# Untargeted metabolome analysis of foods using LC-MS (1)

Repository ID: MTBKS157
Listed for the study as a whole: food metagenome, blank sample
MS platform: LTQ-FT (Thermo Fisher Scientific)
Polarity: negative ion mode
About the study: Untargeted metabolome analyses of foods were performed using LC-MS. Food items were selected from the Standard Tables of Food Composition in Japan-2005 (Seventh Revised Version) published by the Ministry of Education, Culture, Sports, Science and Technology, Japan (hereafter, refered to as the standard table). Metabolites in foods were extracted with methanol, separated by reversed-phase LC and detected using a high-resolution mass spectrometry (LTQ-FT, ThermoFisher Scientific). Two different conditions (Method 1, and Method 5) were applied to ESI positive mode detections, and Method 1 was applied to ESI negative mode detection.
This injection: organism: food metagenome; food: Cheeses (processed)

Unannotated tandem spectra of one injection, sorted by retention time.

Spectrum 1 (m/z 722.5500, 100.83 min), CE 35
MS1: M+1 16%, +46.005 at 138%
"mass/charge","I"
"661.5607","10000"
"662.6183","3188"

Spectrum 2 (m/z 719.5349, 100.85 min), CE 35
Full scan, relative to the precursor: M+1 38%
"mass/charge","I"
"660.5615","10000"
"661.6304","6475"

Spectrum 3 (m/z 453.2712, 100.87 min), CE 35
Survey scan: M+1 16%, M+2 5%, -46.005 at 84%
"mass/charge","I"
"407.3482","10000"
"435.3031","704"

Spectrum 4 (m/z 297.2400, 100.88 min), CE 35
"mass/charge","I"
"183.0020","4924"
"184.0365","1020"
"198.0726","607"
"225.1721","537"
"279.2623","10000"

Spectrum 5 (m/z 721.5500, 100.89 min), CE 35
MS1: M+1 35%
"mass/charge","I"
"659.7497","964"
"660.6406","10000"
"661.5826","9453"

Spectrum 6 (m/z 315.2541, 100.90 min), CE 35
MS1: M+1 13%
"mass/charge","I"
"253.2745","10000"
"297.2668","7588"

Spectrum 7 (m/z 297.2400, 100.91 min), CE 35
"mass/charge","I"
"183.0114","1433"
"253.2177","10000"
"279.2533","3545"

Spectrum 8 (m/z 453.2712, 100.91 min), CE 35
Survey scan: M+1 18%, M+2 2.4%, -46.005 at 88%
"mass/charge","I"
"407.3405","10000"
"435.2206","651"

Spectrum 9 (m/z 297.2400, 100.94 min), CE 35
"mass/charge","I"
"183.0021","1324"
"251.2681","2308"
"253.2717","10000"
"279.2696","3889"

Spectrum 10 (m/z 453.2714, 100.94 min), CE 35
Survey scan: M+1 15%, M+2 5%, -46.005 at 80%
"mass/charge","I"
"407.3357","10000"
"435.4012","530"

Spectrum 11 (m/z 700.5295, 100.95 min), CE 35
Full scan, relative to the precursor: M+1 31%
"mass/charge","I"
"255.2599","411"
"279.2378","667"
"280.3288","615"
"281.3536","10000"
"418.4189","562"
"436.3471","2107"
"447.4313","994"
"683.7062","1654"
"685.6913","1614"

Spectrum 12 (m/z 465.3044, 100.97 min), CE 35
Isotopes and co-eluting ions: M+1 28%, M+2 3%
"mass/charge","I"
"211.0766","541"
"421.3012","931"
"446.4730","1155"
"447.3578","10000"
"448.4045","3965"
"449.3573","4446"
"450.3532","770"
